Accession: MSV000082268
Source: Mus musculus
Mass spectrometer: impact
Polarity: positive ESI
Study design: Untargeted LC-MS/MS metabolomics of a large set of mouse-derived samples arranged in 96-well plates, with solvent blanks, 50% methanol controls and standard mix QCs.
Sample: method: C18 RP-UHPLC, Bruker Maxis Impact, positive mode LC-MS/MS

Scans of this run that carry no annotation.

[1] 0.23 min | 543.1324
strong (>30%): 543.130 365.106
medium (5-30%): 366.109 201.934
weak (<5%): 541.175 363.986 203.053 163.978 137.046

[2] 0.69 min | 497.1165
strong (>30%): 136.062
medium (5-30%): 437.151 428.037 348.070 335.086 293.098 261.125 231.045 177.033 159.059 142.084 137.064 130.049
weak (<5%): 439.147 438.153 334.121 306.079 292.091 275.093 259.108 257.076 252.084 243.046 209.006 184.097 175.051 155.044 131.050 130.087 114.039 84.045

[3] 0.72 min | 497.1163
strong (>30%): 136.061
medium (5-30%): 438.154 437.152 428.039 348.071 293.098 261.128 231.040 184.095 177.032 137.062 130.051
weak (<5%): 341.094 335.083 334.125 292.090 288.069 275.087 259.108 230.111 175.051 159.060 155.082 147.059 142.086 131.045

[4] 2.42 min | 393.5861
strong (>30%): 136.062
medium (5-30%): 359.136 341.125 243.088 232.081 178.073 172.086
weak (<5%): 360.138 348.077 334.094 297.098 254.125 252.112 244.090 224.119 216.076 214.098 214.073 210.102 209.106 198.067 173.072 159.092 148.062 137.066 119.036 98.986 97.029

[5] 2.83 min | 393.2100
strong (>30%): 393.210
medium (5-30%): 136.065
weak (<5%): 341.128

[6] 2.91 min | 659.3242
strong (>30%): 230.113
medium (5-30%): 459.184 388.147 231.117 213.086 169.096 136.074 133.061 129.103
weak (<5%): 630.364 510.061 505.317 460.184 441.211 441.167 398.205 360.148 334.175 330.139 301.151 275.069 274.105 259.106 256.094 247.145 199.073 172.071 141.103

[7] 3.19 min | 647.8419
strong (>30%): 647.840
medium (5-30%): 520.794 520.288 519.791 326.136 257.116 159.112 142.085 114.091
weak (<5%): 639.339 638.828 619.324 577.297 553.786 540.285 533.277 510.264 382.211 344.142 256.130 201.122 187.109 185.053 173.127 136.077 86.096 72.082

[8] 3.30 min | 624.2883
strong (>30%): 622.029
medium (5-30%): 540.005
weak (<5%): 558.017 477.990 475.994

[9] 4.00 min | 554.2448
strong (>30%): 554.246
medium (5-30%): 537.237 536.239 518.226
weak (<5%): 519.220 89.063

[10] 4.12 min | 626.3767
strong (>30%): 623.032
medium (5-30%): 624.033 622.029 541.008
weak (<5%): 559.020 542.012 478.993 477.993 476.997 394.972

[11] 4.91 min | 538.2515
strong (>30%): 538.250
medium (5-30%): 521.238 520.241 502.233
weak (<5%): 522.248

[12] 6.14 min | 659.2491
strong (>30%): 497.198 479.188
medium (5-30%): 580.302 498.203 480.192 361.272 188.093
weak (<5%): 659.249 562.293 499.200 481.187 479.690 361.208 343.194 337.274 228.977 140.072

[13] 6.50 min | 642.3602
strong (>30%): 339.289
medium (5-30%): 559.323 558.321 541.315 540.309 340.290 206.103 188.091 152.067 140.071
weak (<5%): 220.039

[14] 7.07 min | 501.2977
strong (>30%): 461.264 341.306
medium (5-30%): 477.221 462.268 443.256 381.301 195.003 120.967
weak (<5%): 495.235 478.233 342.301 290.934 176.993

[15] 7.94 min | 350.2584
strong (>30%): 331.216 313.205 131.001
medium (5-30%): 332.219 314.275 314.208 313.276 295.194 239.238 223.048 167.024 149.012 112.030 93.021
weak (<5%): 333.216 331.172 296.197 257.250 231.145 224.057 150.018 136.065 132.005 123.117 121.033 112.991 109.099 98.976 95.084 93.069 91.054 85.103 83.087

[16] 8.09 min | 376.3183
strong (>30%): 376.318
medium (5-30%): 337.206 335.167 333.151 319.189
weak (<5%): 351.162 336.170 334.165 283.116 255.072 241.062

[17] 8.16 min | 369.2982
strong (>30%): 369.298
medium (5-30%): 326.287 268.301

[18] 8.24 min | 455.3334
strong (>30%): 455.333
medium (5-30%): 453.317

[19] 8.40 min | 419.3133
strong (>30%): 419.315
medium (5-30%): 331.216 313.204 295.193
weak (<5%): 417.239 349.228

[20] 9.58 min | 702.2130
strong (>30%): 359.028 356.069 355.072 299.064 223.063
medium (5-30%): 445.120 431.084 430.090 429.089 374.094 373.086 372.096 371.099 361.029 360.031 357.067 341.019 301.061 300.057 297.079 286.010 285.013 281.053 266.996 225.045 224.064 207.031 167.054 149.046 91.058 73.049
weak (<5%): 699.454 358.065 343.999 239.095
